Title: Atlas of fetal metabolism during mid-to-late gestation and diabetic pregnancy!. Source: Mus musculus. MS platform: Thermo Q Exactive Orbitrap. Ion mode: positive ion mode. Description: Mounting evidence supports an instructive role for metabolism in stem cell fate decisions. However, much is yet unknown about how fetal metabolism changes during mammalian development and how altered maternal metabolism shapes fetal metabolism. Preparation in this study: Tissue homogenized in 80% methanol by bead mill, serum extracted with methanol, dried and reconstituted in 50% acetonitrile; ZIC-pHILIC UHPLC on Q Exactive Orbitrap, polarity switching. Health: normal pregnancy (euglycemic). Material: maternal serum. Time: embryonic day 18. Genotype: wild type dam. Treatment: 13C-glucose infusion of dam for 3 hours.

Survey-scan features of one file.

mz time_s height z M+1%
288.1945 689 3.9e3 - -
279.0922 689 3.5e3 - -
236.1118 689 3.2e3 - -
298.2727 689 3.1e3 - -
250.0370 693 3.3e4 - -
160.0752 693 1.5e4 - -
197.0162 693 1.3e4 - -
240.9239 693 1.2e4 - -
300.8904 693 8.2e3 - -
212.0807 693 6.3e3 - -
202.0678 693 6.1e3 - -
262.1425 693 4.9e3 - -
280.9340 693 4.8e3 - -
370.9803 693 4.3e3 - -
171.1199 693 4.2e3 - -
163.0749 693 4.1e3 - -
432.8852 693 4.0e3 - -
150.0756 693 4.0e3 - -
180.1012 693 3.5e3 - -
198.1483 693 3.4e3 - -
118.0518 693 3.3e3 - -
158.9216 696 1.6e4 - -
177.1016 696 1.6e4 - -
261.1198 696 1.5e4 - -
272.0188 696 9.6e3 - -
142.9383 696 8.5e3 - -
203.1496 696 8.1e3 - -
212.1357 696 6.0e3 - -
346.9802 696 6.0e3 - -
351.9357 696 5.8e3 - -
160.1075 696 5.5e3 - -
274.9929 696 5.4e3 - -
276.9195 696 5.1e3 - -
164.9200 696 5.0e3 - -
246.9210 696 4.8e3 - -
251.9770 696 4.7e3 - -
319.1593 696 4.5e3 - -
140.9586 696 4.3e3 - -
177.1479 696 3.5e3 - -
454.8679 696 3.2e3 - -
159.9952 696 3.0e3 - -
142.9477 700 1.4e5 - -
164.9295 700 5.6e4 - -
220.9245 700 3.8e4 - -
193.0941 700 3.6e4 - -
168.9454 700 2.2e4 - -
256.0579 700 2.0e4 - -
198.9428 700 1.9e4 - -
400.8858 700 1.5e4 - -
396.9143 700 1.3e4 - -
354.0344 700 1.2e4 - -
262.9058 700 1.1e4 - -
180.9033 700 1.1e4 - -
297.9596 700 1.1e4 - -
391.9588 700 1.1e4 - -
313.9818 700 1.0e4 - -
242.9062 700 9.7e3 - -
186.9114 700 8.9e3 - -
380.8926 700 8.8e3 - -
212.1735 700 8.8e3 - -
212.0323 700 8.7e3 - -
402.8737 700 8.5e3 - -
302.9157 700 8.2e3 - -
375.9365 700 8.0e3 - -
198.0002 700 7.3e3 - -
184.9193 700 7.2e3 - -
324.8974 700 6.9e3 - -
273.9589 700 6.7e3 - -
353.0250 700 6.6e3 - -
183.9739 700 6.0e3 - -
250.9932 700 5.5e3 - -
78.9561 700 4.8e3 - -
236.8982 700 4.8e3 - -
307.0759 700 4.7e3 - -
300.9274 700 4.4e3 - -
378.9001 700 4.1e3 - -
374.9019 700 4.0e3 - -
220.1768 700 3.7e3 - -
128.9532 704 5.7e4 - -
144.9270 704 3.2e4 - -
322.9086 704 1.3e4 - -
318.9373 704 9.8e3 - -
166.9744 704 7.1e3 - -
238.0911 704 5.8e3 - -
215.0758 704 5.1e3 - -
296.0502 704 4.8e3 - -
295.9716 704 4.6e3 - -
234.9170 704 4.3e3 - -
249.1951 704 3.6e3 - -
272.2573 704 3.5e3 - -
413.1172 707 1.0e4 - -
487.2108 707 9.6e3 - -
244.9318 707 6.6e3 - -
212.0738 707 5.4e3 - -
212.1110 707 3.4e3 - -
325.1589 711 2.8e4 - -
216.1700 711 1.0e4 - -
284.1956 714 7.1e4 - -
84.0807 714 5.4e4 - -
231.0682 714 4.2e4 - -
